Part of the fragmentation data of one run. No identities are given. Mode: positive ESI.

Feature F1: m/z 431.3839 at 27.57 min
98.9839 100
128.9532 9
149.0453 8
207.1803 4
208.9530 38
210.9505 21
284.1605 5
312.2982 18
320.9186 6
342.0182 6
343.0149 43
359.0224 6
361.0258 26
362.0234 6
377.0669 5
397.1780 5

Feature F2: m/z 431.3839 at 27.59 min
149.0352 5
163.1391 9
173.0053 17
181.1275 8
193.1123 8
198.1354 13
209.0412 11
210.9432 7
226.1996 8
227.1215 8
228.1105 46
229.0739 5
244.1763 100
272.0831 10
319.0123 13
320.8643 26
343.0677 26
344.0688 5
386.3885 5
413.3123 15
414.4096 5
415.2971 7
431.3850 27

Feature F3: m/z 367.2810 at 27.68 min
95.0708 5
109.1233 9
123.0612 10
125.0983 4
137.0852 9
151.1537 16
165.1096 11
167.1266 4
193.1713 9
205.2572 7
221.2594 5
225.1350 5
233.2886 5
247.2208 5
265.3118 6
293.1625 8
307.2638 12
309.2084 40
326.3593 4
331.3652 13
339.7381 6
340.3636 25
349.3664 100
350.3913 12

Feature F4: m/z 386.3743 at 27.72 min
105.9490 13
128.9535 19
147.0436 11
283.7791 12
308.0817 11
325.3333 17
341.6616 14
368.3882 100
384.0595 11

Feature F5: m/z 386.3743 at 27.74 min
255.2351 9
283.2959 6
326.3068 20
327.3185 11
341.2095 8
343.1266 5
350.7361 9
368.3947 100
369.4251 51

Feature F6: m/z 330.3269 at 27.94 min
253.1284 4
270.2906 10
312.3026 28
313.3428 100

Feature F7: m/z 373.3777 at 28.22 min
122.0804 33
123.1186 33
128.9531 100
193.2130 27
199.2252 28
313.1031 29
326.3411 79
338.2711 25
341.6915 26
354.2653 30

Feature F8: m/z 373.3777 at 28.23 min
117.9846 9
126.9722 13
149.1183 8
151.9971 8
169.0190 9
175.1401 8
207.1696 10
233.1998 9
245.1451 9
261.1373 8
262.1477 9
272.9285 15
283.1086 16
284.0386 19
285.3441 18
287.7449 11
289.0573 7
291.2565 15
292.1667 8
311.2776 14
313.0978 20
314.1856 13
314.9970 6
316.1386 25
317.3078 10
326.4058 15
327.3286 10
328.2350 8
329.1346 23
331.0633 9
337.4096 13
338.3204 12
340.0898 7
355.1786 100
356.2406 85
357.1553 62

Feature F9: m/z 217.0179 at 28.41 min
111.0165 11
128.9131 9
133.1442 14
143.0839 8
155.0821 49
157.0865 54
161.1618 5
173.0756 90
175.2118 6
176.0060 7
189.1108 9
196.1448 6
199.1122 100
200.0368 15
217.0163 31

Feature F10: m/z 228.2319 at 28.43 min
88.0247 6
97.0507 6
99.0751 5
109.1368 6
111.1044 7
114.0815 15
127.0627 5
128.0407 26
128.9278 9
136.1656 7
153.0870 6
157.9322 14
168.0640 9
169.0328 10
170.1321 35
173.1080 10
175.1422 42
184.1029 9
186.1493 19
187.0474 14
193.1917 100
198.1396 16
202.8921 9
210.1522 63
211.1076 90

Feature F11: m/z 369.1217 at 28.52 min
128.9539 6
147.0656 35
149.0448 100
167.0556 12
206.9782 6
225.0431 5
281.0510 60
299.0616 42
327.0774 8
340.3576 36
341.3604 19
369.1259 6

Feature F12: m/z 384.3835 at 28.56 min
366.3755 100
367.3877 8

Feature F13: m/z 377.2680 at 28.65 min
92.0687 3
103.8607 3
113.1358 3
128.9534 24
133.1220 4
149.0231 29
158.0637 4
203.9756 4
206.9780 7
281.9876 4
291.9143 3
291.9297 3
347.3164 4
359.3007 4
359.3299 5
377.2643 100

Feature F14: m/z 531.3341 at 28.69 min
127.0710 7
162.8987 6
164.8371 6
221.2269 6
253.0862 6
325.2965 11
331.2452 7
345.4268 6
361.3530 23
383.2697 10
385.2679 15
403.4192 9
410.4576 25
424.3404 6
441.2748 11
443.4750 17
446.1658 12
447.3383 11
449.4288 23
455.2501 12
471.2657 38
472.3222 30
473.2996 13
474.5291 14
475.3820 97
486.9553 8
487.5558 8
489.4034 11
495.5243 13
499.4741 6
501.2636 8
503.5378 11
513.4500 100
514.2940 17
522.5955 10
523.2727 6

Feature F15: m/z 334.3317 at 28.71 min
84.9718 10
120.9940 4
123.0660 29
124.9928 8
137.0184 5
141.0868 14
148.9689 10
151.0466 7
191.0141 11
192.9940 6
198.1839 5
208.0925 7
213.1614 13
223.0686 6
230.2742 7
232.2307 5
235.1677 9
242.1808 10
249.2173 11
250.0171 18
259.1953 7
261.2421 8
265.2507 7
274.0135 7
275.0085 10
276.3297 6
277.1743 4
278.3144 16
292.1808 20
298.3367 7
299.2436 15
316.2614 53
317.3053 100

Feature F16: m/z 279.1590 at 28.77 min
148.9810 25
166.9488 6
172.1075 7
195.0587 5
205.0636 100
219.1875 13
237.1344 5
238.1208 5
261.2057 51
262.2882 10
279.1618 88

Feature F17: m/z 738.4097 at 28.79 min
213.1528 8
530.4323 7
532.3623 10
536.4232 5
548.3057 100
549.4181 21
627.3311 5
652.6495 5
678.4469 6
679.5229 5
720.4130 19
721.5540 13

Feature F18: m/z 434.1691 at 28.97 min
97.0998 4
98.9839 34
128.9539 9
163.0599 11
210.9498 10
237.0795 100

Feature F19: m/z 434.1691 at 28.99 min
237.0815 32
322.9502 16
376.3162 5
385.1007 100
389.3582 4
415.3030 5
417.2700 38

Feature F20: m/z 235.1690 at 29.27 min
121.0356 9
123.1629 4
128.8929 12
131.1326 8
135.0808 6
150.0463 4
151.1056 6
165.1087 13
174.9990 14
177.0777 11
179.0444 44
189.1255 13
192.9918 100
194.0331 6
207.2350 14
217.1966 79
218.1017 6

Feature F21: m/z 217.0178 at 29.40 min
115.0814 18
129.0475 28
135.1403 4
155.0923 75
157.0420 51
158.1203 15
161.0345 4
173.0405 87
175.1733 12
176.0359 4
183.1649 6
189.1552 6
199.1436 100

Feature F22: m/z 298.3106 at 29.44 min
140.0968 6
174.0644 5
180.1129 8
181.1122 5
185.2059 7
207.1688 4
211.0075 8
220.2740 8
222.1215 5
230.0642 4
234.9185 5
238.2015 11
239.1616 33
245.2722 10
252.2755 13
253.0585 7
254.2995 5
262.2957 6
280.2356 100
281.2708 37

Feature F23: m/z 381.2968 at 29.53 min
138.9678 4
193.0844 5
207.0835 5
209.1016 6
223.1933 4
233.1345 4
265.2830 5
279.3147 8
293.2033 6
297.1411 7
307.1872 7
315.3574 10
321.1999 8
322.0623 7
325.3754 7
335.3902 13
339.3381 13
345.3816 27
354.3436 24
363.3098 100
364.2358 13
373.1285 6

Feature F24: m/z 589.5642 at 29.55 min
165.0795 9
168.9368 6
198.1533 8
206.9771 6
251.1641 7
272.2633 5
311.3851 11
321.2838 9
341.0753 5
411.3071 9
415.5085 7
422.3991 6
435.2964 10
444.8055 11
454.0947 11
469.1886 6
484.4306 6
485.9075 11
501.5117 12
503.8135 22
504.9550 27
514.4095 9
519.5018 12
525.5972 7
527.5338 11
529.4413 52
531.3639 16
533.1547 6
544.9328 15
553.4553 9
554.5029 7
559.3466 7
570.0235 6
571.4800 100
572.4282 46
573.4777 89

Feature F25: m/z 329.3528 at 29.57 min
128.9330 4
137.0724 5
139.0822 5
174.9769 13
177.1745 7
183.0332 8
203.1459 20
207.1573 6
209.1691 18
217.1660 14
218.1018 5
245.0045 8
248.1967 4
251.0923 56
252.1443 8
253.0433 100
255.1659 15
269.2402 13
271.2928 7
273.2279 29
285.0687 7
291.1160 5
301.3074 11
302.9335 5
311.2338 78
312.3888 47
313.3209 4

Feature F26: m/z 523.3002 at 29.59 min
117.0169 12
193.0784 10
221.1211 14
309.2191 9
325.2551 43
400.3946 9
401.2392 100
463.2627 5
505.4573 7

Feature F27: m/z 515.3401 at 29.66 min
147.0106 4
209.2502 5
245.1092 4
265.3174 5
325.1592 5
326.2695 6
395.3656 5
430.1812 23
431.1335 7
441.5053 15
445.4199 5
453.2898 20
455.2881 9
457.4708 10
459.3212 100
460.1368 6
470.5733 11
480.4467 6
486.6579 5
497.3717 51
498.3565 19
507.4725 7

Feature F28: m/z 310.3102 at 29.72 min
184.1539 5
212.1755 5
226.2217 8
240.2195 6
275.2910 43
292.3505 14
293.2881 100

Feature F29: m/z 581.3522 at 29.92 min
185.0668 18
206.8903 14
266.7302 11
371.1951 8
373.2026 16
377.3469 14
387.2842 17
408.2637 8
427.3315 9
430.4366 8
463.3239 8
465.2623 8
469.4317 100
470.3870 12
477.9363 12
493.4396 26
496.4633 15
497.2693 23
499.2931 16
504.4236 7
506.7012 14
507.4518 22
516.2114 19
518.8104 14
519.5838 16
520.3383 75
521.2938 33
524.2655 18
525.3329 10
535.3945 11
536.9307 32
545.0363 25
545.6370 17
562.8037 34
563.5807 51
564.3998 48

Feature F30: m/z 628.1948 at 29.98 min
206.9753 9
223.0225 54
225.0594 10
269.1522 8
297.2916 10
342.3633 6
355.1387 15
371.2073 100
379.3163 6
398.3752 8
399.3278 6
415.2313 10
439.4359 7
444.4582 8
445.2699 40
471.5019 9
477.5628 11
488.2425 8
511.4910 8
515.3008 8
523.4299 6
530.7166 7
541.6315 7
543.2515 31
546.4364 6
551.3741 7
567.5396 6
568.4586 21
569.3745 9
592.7139 34
593.3691 40
606.1892 9
609.7042 11
610.7338 79
611.5682 77
619.9834 10

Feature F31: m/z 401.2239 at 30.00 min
193.1352 6
345.1858 100
346.2822 21
355.4393 4
365.3788 5
383.4133 31

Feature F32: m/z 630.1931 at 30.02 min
222.9677 14
225.1319 8
298.1691 12
343.3435 9
371.1895 33
372.2274 8
373.0356 36
402.3605 12
412.3405 9
421.2263 8
424.3904 13
429.3271 26
445.4766 11
446.2625 17
469.4784 15
482.3275 10
489.4176 10
499.4724 11
512.4806 11
525.5687 35
532.1857 19
543.5098 24
545.2062 53
550.4840 9
571.2975 25
572.8601 15
573.4949 10
586.7010 13
595.2917 53
598.5436 9
600.4077 8
611.5983 34
612.5515 82
613.4410 100
614.7519 10
621.0182 13

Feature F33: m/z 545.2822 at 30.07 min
123.0473 5
179.1902 5
215.1237 7
281.0787 8
286.0060 8
315.2748 5
350.2682 5
391.1799 4
424.4408 5
442.3639 6
445.3397 6
458.3858 5
460.1943 19
460.9634 10
463.1414 9
471.4189 6
473.3511 4
482.4770 18
483.2544 5
484.3550 5
485.3804 39
487.2086 15
488.3047 5
501.4276 23
502.1116 7
506.7096 5
509.7412 27
510.5959 5
523.8602 5
526.4449 19
527.4658 100

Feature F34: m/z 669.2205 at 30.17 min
288.2613 10
295.2772 28
311.3139 36
337.0831 24
341.1349 23
353.1853 10
359.4196 12
361.1499 14
364.2593 29
456.2763 16
459.6653 12
484.5137 12
500.6062 14
536.5158 18
544.2921 22
545.2893 22
559.6761 10
560.4286 19
570.6090 27
575.6882 23
581.3035 17
584.7460 49
587.1785 16
588.3959 24
609.4182 88
610.9178 23
611.7602 10
613.4205 10
623.6321 12
625.3583 43
634.6051 10
635.5870 28
641.5480 10
651.2827 100
652.6020 33
661.6535 14

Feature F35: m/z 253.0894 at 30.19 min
59.0229 8
97.1184 4
109.0996 5
111.1351 10
122.9812 11
125.0833 5
128.9695 9
133.0530 4
137.0701 7
138.1787 7
151.0952 17
155.1205 7
169.0352 10
176.9664 10
179.1499 4
181.1465 6
193.0754 45
195.0496 30
196.0769 18
197.1760 16
207.1993 12
210.9630 82
211.8356 7
217.2700 19
225.1771 12
235.1494 100
236.2187 12

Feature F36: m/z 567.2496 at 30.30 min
95.0852 9
114.8940 4
128.9531 11
134.0625 4
284.2955 11
297.1044 5
307.1251 6
311.2946 68
312.2980 100
322.0149 7
393.1781 4
490.5745 4
535.8776 5

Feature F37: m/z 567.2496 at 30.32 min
211.1380 7
284.3034 51
311.2320 10
312.3386 11
322.0622 4
493.2583 6
507.4283 5
549.4573 30
550.3848 100

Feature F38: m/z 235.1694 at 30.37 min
99.0293 5
116.0240 4
122.1518 10
128.9220 8
135.0327 7
137.1474 22
138.0294 5
138.8682 5
161.1931 4
165.0881 9
175.1612 14
177.0857 8
179.1396 86
180.1372 8
182.1931 5
189.1196 18
191.2211 4
193.0324 99
203.0844 6
207.1065 5
217.2136 100
218.1249 20

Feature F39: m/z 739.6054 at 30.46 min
381.3062 37
403.3645 20
421.3754 19
455.3019 40
475.3144 26
483.8250 24
539.5196 20
541.4087 22
559.5815 23
594.3954 21
599.8152 27
600.4810 20
623.2621 35
626.5942 19
640.4434 23
641.7488 32
645.4203 19
652.4058 17
653.7520 54
654.4861 32
655.3674 72
665.7365 24
666.5723 17
679.2453 78
680.3057 18
681.6740 57
696.2723 20
697.5739 43
703.6511 77
706.6241 20
712.4291 24
718.2740 30
721.6004 100
722.5921 57
723.4836 30
729.9279 31

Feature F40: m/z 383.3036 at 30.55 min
136.9851 7
177.1187 6
184.2161 4
228.1157 4
229.0928 4
240.2491 4
241.2032 6
247.1988 9
253.1966 8
255.2964 5
265.1966 7
281.3004 4
293.2584 4
295.2111 15
299.2545 9
309.1424 5
323.2983 96
324.3190 13
325.3134 10
327.1324 17
337.3524 10
338.3755 8
341.2687 14
342.3239 9
355.2801 53
365.2801 100
366.3503 28

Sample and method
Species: Homo sapiens
Mass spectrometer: LTQ Orbitrap Velos
Run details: material: Calu-3 2B4 cells; time: 0 hours; method: lipidomics, positive mode; treatment: MERS-CoV expressing RFP infection
Data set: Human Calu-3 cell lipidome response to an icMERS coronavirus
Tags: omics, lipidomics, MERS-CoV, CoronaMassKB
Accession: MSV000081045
